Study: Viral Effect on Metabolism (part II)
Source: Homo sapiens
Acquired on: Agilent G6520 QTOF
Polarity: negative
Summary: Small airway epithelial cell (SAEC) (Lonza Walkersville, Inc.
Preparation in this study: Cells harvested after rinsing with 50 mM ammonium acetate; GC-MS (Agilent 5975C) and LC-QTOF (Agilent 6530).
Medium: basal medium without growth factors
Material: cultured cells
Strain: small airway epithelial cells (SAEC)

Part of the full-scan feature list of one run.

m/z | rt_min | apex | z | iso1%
392.248 | 20.00 | 1.2e3 | - | -
195.036 | 20.02 | 1.7e3 | - | -
297.030 | 20.05 | 1.4e3 | - | -
420.260 | 20.05 | 1.2e3 | - | -
565.328 | 20.07 | 1.5e3 | - | -
392.243 | 20.07 | 1.4e3 | - | -
299.220 | 20.07 | 1.2e3 | - | -
375.179 | 20.09 | 2.2e3 | - | -
419.273 | 20.10 | 1.8e3 | - | -
303.218 | 20.10 | 1.3e3 | - | -
451.309 | 20.10 | 1.2e3 | - | -
263.038 | 20.12 | 1.8e3 | - | -
262.074 | 20.12 | 1.4e3 | - | -
155.061 | 20.13 | 1.3e3 | - | -
491.286 | 20.13 | 1.2e3 | - | -
263.042 | 20.17 | 1.7e3 | - | -
365.111 | 20.17 | 1.7e3 | - | -
451.316 | 20.17 | 1.5e3 | - | -
178.985 | 20.18 | 2.0e3 | - | -
278.155 | 20.20 | 1.4e3 | - | -
499.279 | 20.20 | 1.2e3 | - | -
262.076 | 20.23 | 1.8e3 | - | -
419.272 | 20.25 | 2.0e3 | - | -
446.273 | 20.25 | 1.3e3 | - | -
445.287 | 20.27 | 1.7e3 | - | -
389.268 | 20.28 | 1.3e3 | - | -
287.046 | 20.30 | 1.3e3 | - | -
583.345 | 20.32 | 2.2e3 | - | -
334.142 | 20.33 | 1.3e3 | - | -
359.202 | 20.35 | 1.7e3 | - | -
492.328 | 20.35 | 1.2e3 | - | -
490.301 | 20.37 | 1.5e3 | - | -
225.074 | 20.37 | 1.2e3 | - | -
635.363 | 20.40 | 1.2e3 | - | -
436.280 | 20.43 | 1.4e3 | - | -
318.152 | 20.43 | 1.3e3 | - | -
462.289 | 20.45 | 1.4e3 | - | -
489.292 | 20.48 | 2.2e3 | - | -
474.281 | 20.48 | 1.7e3 | - | -
489.283 | 20.50 | 2.3e3 | - | -
